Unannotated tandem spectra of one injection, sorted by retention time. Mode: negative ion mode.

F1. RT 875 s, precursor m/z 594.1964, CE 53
m/z          Abund %
=========================
78.959       100
91.988       27
91.993       27
232.950      14
318.763      14
321.850      15
498.378      15

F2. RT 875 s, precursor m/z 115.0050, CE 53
m/z          Abund %
=========================
53.331       77
57.196       71
59.404       80
71.219       85
77.868       91
83.669       86
91.992       100
92.766       85
103.646      95

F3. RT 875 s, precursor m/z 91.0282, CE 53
m/z          Abund %
=========================
54.272       86
61.934       100
74.091       91
74.415       83
75.678       89
82.870       86

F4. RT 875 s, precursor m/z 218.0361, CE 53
m/z          Abund %
=========================
78.960       100
82.898       40
85.096       40
91.992       61
117.114      49

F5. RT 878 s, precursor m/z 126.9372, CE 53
m/z          Abund %
=========================
59.193       24
82.947       100
91.991       69
104.162      28
122.412      27

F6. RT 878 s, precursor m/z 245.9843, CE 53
m/z          Abund %
=========================
59.991       7
61.988       100
89.060       6
113.945      7
174.171      7

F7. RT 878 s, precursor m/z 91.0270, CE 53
m/z          Abund %
=========================
58.121       95
80.770       100

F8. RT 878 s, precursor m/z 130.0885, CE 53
m/z          Abund %
=========================
56.297       59
72.918       63
88.041       100
92.015       64
111.794      77

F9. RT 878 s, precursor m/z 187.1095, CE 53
m/z          Abund %
=========================
50.361       40
56.760       42
58.634       45
76.655       57
78.145       55
91.991       100
96.354       49

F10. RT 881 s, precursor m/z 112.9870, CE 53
m/z          Abund %
=========================
68.996       100
112.987      4

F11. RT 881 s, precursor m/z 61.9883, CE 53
m/z          Abund %
=========================
61.988       100

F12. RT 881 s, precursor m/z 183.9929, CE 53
m/z          Abund %
=========================
57.165       10
66.199       11
68.996       100
69.999       64
104.511      14
113.991      17

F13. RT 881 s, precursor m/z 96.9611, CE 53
m/z          Abund %
=========================
53.079       3
78.960       75
79.958       32
91.993       4
96.961       100

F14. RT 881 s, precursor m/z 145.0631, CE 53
m/z          Abund %
=========================
50.152       82
54.737       90
55.070       80
61.530       85
63.361       85
67.361       100
69.463       96
72.450       87
106.881      90

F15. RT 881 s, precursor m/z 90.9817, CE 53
m/z          Abund %
=========================
50.966       96
66.925       99
70.435       100

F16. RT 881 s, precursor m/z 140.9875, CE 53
m/z          Abund %
=========================
61.228       72
72.542       77
81.318       73
84.615       85
91.990       100
101.065      74
115.402      80
118.782      71
139.069      91

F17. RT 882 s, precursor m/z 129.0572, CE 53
m/z          Abund %
=========================
63.071       64
73.071       66
85.339       79
91.992       100
93.298       75
96.506       76
109.773      73
110.209      78

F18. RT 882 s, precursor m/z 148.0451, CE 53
m/z          Abund %
=========================
60.492       83
62.771       75
75.177       82
78.493       77
91.992       100
97.614       88
115.461      97

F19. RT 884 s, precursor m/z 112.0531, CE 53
m/z          Abund %
=========================
86.694       2
97.492       2
100.790      2
112.053      100

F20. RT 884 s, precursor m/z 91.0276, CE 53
m/z          Abund %
=========================
52.092       82
53.801       84
55.182       89
68.457       100
82.207       90

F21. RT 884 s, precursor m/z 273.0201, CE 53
m/z          Abund %
=========================
66.082       14
68.996       100
87.058       14
89.025       18
91.994       16
108.149      14
112.987      15

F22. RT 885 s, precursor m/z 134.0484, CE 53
m/z          Abund %
=========================
54.002       23
107.038      75
116.008      54
134.049      100

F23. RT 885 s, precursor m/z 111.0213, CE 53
m/z          Abund %
=========================
52.615       44
54.180       51
55.839       48
66.459       48
71.301       49
78.960       62
79.604       46
91.311       46
93.872       49
111.022      100

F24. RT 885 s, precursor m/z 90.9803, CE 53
m/z          Abund %
=========================
64.165       100

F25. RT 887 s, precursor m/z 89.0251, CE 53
m/z          Abund %
=========================
51.053       2
71.014       3
87.010       3
89.025       100

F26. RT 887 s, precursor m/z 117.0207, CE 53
m/z          Abund %
=========================
73.030       100
87.021       9
91.991       18
117.021      35

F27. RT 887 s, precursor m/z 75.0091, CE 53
m/z          Abund %
=========================
52.487       11
55.990       11
56.432       11
63.224       13
70.173       11
75.009       100

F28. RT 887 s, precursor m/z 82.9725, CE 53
m/z          Abund %
=========================
51.101       90
60.079       79
73.602       100

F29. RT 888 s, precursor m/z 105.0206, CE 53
m/z          Abund %
=========================
59.014       100
61.676       11
84.395       11
87.122       11
98.405       11
103.082      11

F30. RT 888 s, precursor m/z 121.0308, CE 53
m/z          Abund %
=========================
57.014       52
67.916       40
76.061       47
91.992       71
109.950      47
121.031      100

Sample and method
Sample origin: Mus musculus
Mass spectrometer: Thermo Q Exactive Orbitrap
Material: duodenum intestinal content
Time: 4 h after injection
Treatment: intracerebroventricular leptin
Dose: 3 µg per mouse
Sample: treatment group: Leptin; sample source: Intestinal content
Title: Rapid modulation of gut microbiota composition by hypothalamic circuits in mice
